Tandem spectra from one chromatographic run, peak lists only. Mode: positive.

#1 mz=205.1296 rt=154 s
203.0952  30 | 200.9978  39 | 198.9852  77 | 187.1144  22 | 184.0322  30 | 182.9718  21 | 180.9790  65 | 178.1220  90 | 174.0553  55 | 163.1158  78 |
162.0908  40 | 161.0914  100 | 159.0120  27 | 157.0283  34 | 149.0233  39 | 147.0729  66 | 145.0973  26 | 144.0684  15 | 143.0831  24 | 134.9759  28 |
111.0637  41 | 97.0197  20 | 84.9582  29 | 84.0485  39 | 80.0503  30 | 79.0225  37

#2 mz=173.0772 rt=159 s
173.0761  100 | 163.9720  6 | 163.0239  16 | 162.0321  11 | 150.9408  10 | 150.0161  35 | 149.9423  6 | 148.9761  6 | 140.0358  17 | 132.0056  11 |
131.0005  6 | 130.0614  13 | 116.0014  9

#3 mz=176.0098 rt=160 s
167.9794  5 | 159.0765  6 | 158.0063  4 | 155.0682  4 | 155.0049  5 | 154.0698  6 | 152.9877  4 | 152.9620  5 | 152.0218  4 | 147.0071  12 |
146.0064  100 | 140.9997  5 | 137.0020  17 | 134.9755  5 | 129.0615  4 | 116.0068  18 | 110.0327  8

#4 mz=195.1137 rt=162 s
195.1150  100 | 181.9790  6 | 181.0186  6 | 180.9904  10 | 167.0049  7 | 161.0962  6 | 152.9668  8 | 151.1478  11 | 150.9669  6 | 149.9617  10 |
139.0467  9 | 139.0277  10 | 136.0459  7 | 135.0393  9 | 131.0235  7 | 125.0348  10 | 116.0040  7 | 109.0318  8 | 79.0207  6

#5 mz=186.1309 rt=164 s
186.1322  57 | 181.1257  44 | 171.9021  4 | 166.9883  4 | 165.0733  5 | 164.1190  15 | 163.1150  100 | 163.0438  7 | 145.1049  6 | 143.0885  5 |
136.0949  5 | 127.9740  4 | 127.0889  15 | 122.0675  5 | 121.0674  10 | 106.8619  7 | 102.9681  5 | 99.0657  5 | 97.9882  5 | 96.8628  7 |
79.0219  6 | 75.0263  6

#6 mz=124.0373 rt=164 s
124.0399  100 | 122.0141  17 | 97.0262  16

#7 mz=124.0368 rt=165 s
124.0388  100 | 113.9651  14 | 109.0367  7 | 100.9996  8

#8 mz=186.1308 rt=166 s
186.1319  47 | 181.9499  4 | 181.1229  35 | 181.0983  7 | 164.9860  4 | 164.1152  6 | 163.1146  100 | 159.0079  4 | 154.9946  4 | 146.1056  4 |
145.1052  5 | 140.9962  4 | 127.0935  16 | 98.0063  4 | 81.0717  4 | 79.0223  7 | 77.0096  8 | 75.0254  7

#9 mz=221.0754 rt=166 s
221.0758  100 | 215.9796  6 | 204.9687  6 | 198.9536  7 | 198.0741  11 | 196.9957  10 | 196.9539  9 | 193.0776  8 | 191.0977  10 | 180.9868  13 |
178.9428  7 | 177.0482  18 | 167.0368  7 | 164.9370  8 | 161.0926  7 | 158.0488  9 | 152.9662  10 | 148.9549  5 | 137.0087  8 | 135.9565  8 |
134.9409  6 | 125.0121  10 | 102.0057  6

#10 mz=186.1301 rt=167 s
186.1302  66 | 183.1211  5 | 181.9539  7 | 181.1227  48 | 175.0840  4 | 164.1197  10 | 163.1152  100 | 145.1046  33 | 145.0789  5 | 127.0938  10 |
121.0641  6 | 107.0582  6

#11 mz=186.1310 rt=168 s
186.1318  42 | 182.0271  7 | 181.1239  43 | 174.0532  5 | 167.0888  5 | 165.1085  5 | 164.1119  10 | 164.0301  6 | 163.9521  5 | 163.1167  100 |
163.0857  9 | 148.9747  5 | 145.1009  11 | 144.9969  6 | 135.0882  5 | 127.0960  14 | 121.0327  6 | 118.9642  4 | 95.0164  5 | 79.0227  6 |
75.0256  7

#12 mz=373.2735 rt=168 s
373.2748  100 | 371.2503  12 | 371.2173  9 | 357.2715  10 | 356.2589  9 | 355.2593  32 | 353.2436  11 | 306.2437  9 | 295.1887  11 | 294.9590  10 |
283.9634  13 | 271.1718  10 | 261.1853  9 | 259.1632  16 | 254.2036  22 | 250.9522  12 | 249.1773  10 | 248.1820  15 | 247.1689  16 | 243.1281  9 |
234.9793  10 | 234.9102  13 | 223.1694  10 | 197.0289  12 | 189.0931  11 | 188.1603  9 | 187.1465  9 | 173.1273  16 | 169.0658  12 | 161.1295  9 |
155.9818  9 | 154.0917  13 | 152.9640  9 | 133.1001  10 | 119.0819  10 | 86.0961  10

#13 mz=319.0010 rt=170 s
309.2834  15 | 304.1036  8 | 295.0299  8 | 291.9531  21 | 287.0245  8 | 283.0539  11 | 281.0808  9 | 279.2268  10 | 276.0190  9 | 260.0000  12 |
259.1113  9 | 259.0040  8 | 240.9830  38 | 237.0219  13 | 235.9789  17 | 230.0903  14 | 229.0727  9 | 213.1142  9 | 206.9567  14 | 203.0252  9 |
200.9905  11 | 199.9986  10 | 198.9941  31 | 197.1662  14 | 188.0026  10 | 186.9905  15 | 180.9868  100 | 162.9748  86 | 161.0906  12 | 159.0329  8 |
158.9820  9 | 136.9765  12 | 128.0725  15 | 127.1104  11 | 126.0604  17 | 118.9174  9

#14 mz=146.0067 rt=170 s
146.0090  100 | 137.9992  14 | 134.9748  8 | 125.0150  17 | 124.0244  13 | 123.9881  19 | 122.0180  17 | 116.0016  16 | 114.9775  9 | 107.0019  13 |
104.0443  22 | 100.0589  10 | 85.0302  11

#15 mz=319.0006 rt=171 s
317.1423  13 | 315.1402  10 | 282.0129  7 | 281.1234  8 | 276.0300  5 | 275.0248  6 | 272.9680  7 | 259.0006  23 | 257.0865  13 | 256.9845  5 |
247.0858  6 | 241.9887  9 | 240.9889  31 | 231.9190  9 | 221.1334  9 | 220.1238  8 | 212.9916  8 | 210.1485  6 | 202.0908  6 | 201.0649  7 |
200.9933  7 | 200.9486  18 | 198.9956  11 | 182.9839  9 | 181.9592  7 | 180.9831  100 | 180.0107  8 | 168.9218  7 | 162.9740  15 | 160.0365  11 |
149.9883  6 | 144.9588  5 | 134.0892  15 | 134.0583  11 | 133.1031  10 | 116.9624  8

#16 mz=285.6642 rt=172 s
283.1606  33 | 273.1579  28 | 272.1529  100 | 261.1552  21 | 260.1515  51 | 258.2176  17 | 251.1388  91 | 245.1361  25 | 245.0639  19 | 243.0440  17 |
242.1372  69 | 236.1204  21 | 235.1172  24 | 233.1277  32 | 233.0878  17 | 224.1261  99 | 215.1176  18 | 215.0614  22 | 215.0247  16 | 214.9948  21 |
207.1369  18 | 206.1185  21 | 203.0577  16 | 202.1124  18 | 201.1117  16 | 200.1114  22 | 198.8938  21 | 192.1058  16 | 190.9629  25 | 190.0819  16 |
179.0804  21 | 171.0734  25 | 157.0894  24 | 141.0576  19 | 132.0902  16 | 119.0863  23

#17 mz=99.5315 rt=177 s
96.0115  66 | 95.0104  72 | 90.0060  29 | 88.0231  31 | 87.0037  100 | 86.0042  74

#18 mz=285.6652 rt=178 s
284.1442  38 | 282.2485  26 | 281.1400  26 | 272.1574  49 | 265.1458  25 | 263.1483  98 | 257.1211  26 | 253.1979  25 | 252.1842  27 | 251.1857  49 |
242.1282  26 | 242.0782  36 | 239.1801  23 | 236.1308  29 | 233.1247  50 | 231.0842  24 | 226.9604  26 | 226.2178  23 | 224.1251  100 | 215.1182  62 |
209.1243  41 | 207.1386  27 | 206.1167  50 | 197.9676  24 | 192.1965  46 | 191.0961  33 | 189.0482  37 | 177.0150  31 | 176.0964  29 | 170.9582  24 |
158.9034  37 | 144.0624  33 | 141.9328  22 | 138.0573  33 | 105.0458  27 | 79.0209  36

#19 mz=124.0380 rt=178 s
124.0370  100 | 120.9958  13

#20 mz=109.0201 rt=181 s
98.0174  13 | 95.0097  100 | 87.0031  54 | 86.0043  30 | 79.0211  22

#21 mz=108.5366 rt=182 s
107.0203  60 | 102.9578  55 | 96.0103  50 | 95.0154  100 | 87.0018  18 | 79.0176  48 | 77.9958  75 | 76.9874  78

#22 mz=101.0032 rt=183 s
101.0050  34 | 97.0280  37 | 95.0086  22 | 88.0234  100 | 88.0041  14 | 87.0082  20 | 83.0833  10

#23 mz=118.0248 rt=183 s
116.0020  100 | 103.9533  83 | 95.0084  52 | 86.0043  74

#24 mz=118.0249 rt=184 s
116.0050  100 | 108.0017  34 | 76.9986  36

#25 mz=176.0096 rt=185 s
171.9460  4 | 159.0116  8 | 147.0022  13 | 146.0071  100 | 137.0024  22 | 126.0118  5 | 125.0102  15 | 119.0456  7 | 109.9090  8

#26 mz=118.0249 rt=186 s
116.0076  100 | 106.9911  37 | 91.0538  37

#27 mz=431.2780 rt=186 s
431.2766  100 | 429.2245  4 | 378.2824  4 | 378.1711  4 | 373.2756  4 | 364.1353  4 | 354.8817  6 | 354.0835  7 | 335.9526  4 | 327.3320  4 |
313.2743  7 | 299.0046  5 | 298.9468  9 | 294.0556  7 | 281.0367  5 | 278.0699  5 | 275.1260  5 | 274.0664  5 | 234.1080  4 | 215.0253  5 |
211.1020  4 | 200.0292  4 | 199.0497  7 | 184.0734  4 | 175.0238  4 | 173.0132  4 | 169.9275  7 | 160.0418  5 | 147.1133  5 | 136.9628  4 |
129.1007  4 | 117.0597  5 | 97.0768  6 | 95.0868  6 | 85.0678  7 | 79.0203  5

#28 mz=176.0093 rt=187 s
155.0111  5 | 154.9692  5 | 151.9704  6 | 149.0649  8 | 147.0056  12 | 146.0066  100 | 145.0533  8 | 125.0095  12 | 123.9621  8 | 119.0452  7 |
116.0041  24 | 97.1004  7

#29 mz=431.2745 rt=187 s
431.2747  100 | 429.1803  14 | 415.3309  9 | 413.0124  8 | 411.1997  7 | 408.0551  6 | 407.0704  7 | 402.0318  7 | 395.1006  6 | 391.1906  8 |
383.9426  9 | 361.0958  9 | 361.0630  8 | 357.2021  7 | 350.8998  8 | 336.9575  6 | 313.2330  14 | 305.8261  10 | 304.9680  8 | 301.0199  6 |
294.1365  12 | 292.8773  7 | 290.0050  8 | 271.2091  9 | 248.9170  7 | 248.0439  8 | 236.9342  11 | 235.0614  7 | 204.9510  11 | 189.1701  10 |
172.9945  7 | 171.0606  10 | 157.0986  6 | 141.0884  6 | 140.9998  8 | 132.0907  9

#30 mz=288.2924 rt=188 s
288.2889  100 | 286.0417  5 | 278.1128  7 | 270.2728  3 | 267.0098  7 | 266.9921  8 | 264.9435  15 | 262.1492  8 | 253.0144  6 | 248.9528  6 |
247.1294  5 | 247.0834  11 | 230.0757  7 | 228.9125  6 | 215.0186  6 | 210.0163  9 | 188.9250  8 | 187.9250  8 | 172.0899  8 | 171.0327  3 |
170.9560  8 | 152.9450  6 | 142.9474  6 | 135.0101  10 | 134.1030  5 | 121.0096  5 | 113.0615  6 | 106.0832  8 | 85.0948  6 | 84.9593  4

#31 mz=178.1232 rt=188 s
178.1241  84 | 160.9710  6 | 159.0773  6 | 155.9615  7 | 155.0323  10 | 152.9658  9 | 149.9689  6 | 147.0027  16 | 138.1060  7 | 134.9572  8 |
122.0646  11 | 119.0510  4 | 101.0041  100 | 100.0753  4 | 91.0536  9

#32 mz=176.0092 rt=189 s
159.1216  7 | 156.9387  7 | 156.0343  6 | 152.9898  10 | 146.0078  100 | 137.0018  13 | 119.0490  8 | 116.0048  22 | 107.0833  8 | 106.9900  7

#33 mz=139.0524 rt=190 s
128.0178  13 | 125.0099  45 | 117.0048  9 | 116.0071  36 | 107.0004  10 | 101.0112  13 | 97.9991  23 | 90.9487  8 | 80.9463  9 | 79.0201  100

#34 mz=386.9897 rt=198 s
369.2805  11 | 369.1789  10 | 356.9613  10 | 344.9843  9 | 344.1078  8 | 328.0008  16 | 326.9829  100 | 324.8814  11 | 311.2372  13 | 310.9665  9 |
309.9864  25 | 309.1174  8 | 308.9738  65 | 308.9420  9 | 307.0828  9 | 306.1039  11 | 298.9477  10 | 280.8881  10 | 266.9852  19 | 248.9697  21 |
245.0689  8 | 238.8754  8 | 228.0925  8 | 228.0164  8 | 214.9905  44 | 206.9246  12 | 204.9276  8 | 198.0733  10 | 191.0032  11 | 174.9864  15 |
172.9893  8 | 156.9811  8 | 154.9840  40 | 136.9759  60 | 108.0453  15 | 83.0499  10

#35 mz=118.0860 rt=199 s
118.0865  100 | 116.0050  21

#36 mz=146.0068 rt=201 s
146.0070  100 | 136.9320  14 | 125.0120  17 | 124.9870  20 | 124.0144  6 | 122.0183  11 | 117.0532  12 | 116.0060  52 | 109.0397  12

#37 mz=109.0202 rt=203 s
109.0192  28 | 96.0121  100 | 95.0090  56 | 90.9490  21 | 87.0054  63 | 86.0049  34 | 77.9997  26

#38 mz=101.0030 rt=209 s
101.0034  40 | 98.1121  5 | 97.0296  35 | 91.0015  7 | 90.9432  9 | 88.0239  100 | 79.0065  8 | 76.9961  11

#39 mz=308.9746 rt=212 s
308.9732  19 | 292.0923  10 | 290.0623  15 | 288.0503  10 | 285.0693  26 | 285.0431  12 | 274.0963  18 | 270.0749  11 | 266.9789  21 | 260.0895  17 |
257.0826  10 | 249.0897  11 | 248.9703  100 | 239.0822  9 | 232.9646  9 | 232.0784  9 | 230.9618  26 | 229.0674  9 | 214.9858  22 | 194.9243  10 |
190.9631  19 | 179.0145  9 | 173.1311  9 | 172.9937  33 | 172.9492  11 | 172.0548  9 | 170.9576  26 | 168.0624  8 | 165.8778  10 | 155.9836  14 |
154.9869  10 | 154.9424  24 | 152.9438  26 | 151.0421  16 | 137.0538  9 | 82.0676  17

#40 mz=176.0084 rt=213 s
153.0415  5 | 152.9850  14 | 147.9465  8 | 147.0064  14 | 146.0085  100 | 136.9916  11 | 128.0236  13 | 125.0129  13 | 119.0484  10 | 116.0071  43 |
107.0046  8 | 97.9941  10 | 88.0758  10

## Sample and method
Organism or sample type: Mus musculus
MS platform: maXis
Health: autism spectrum disorder model
Project: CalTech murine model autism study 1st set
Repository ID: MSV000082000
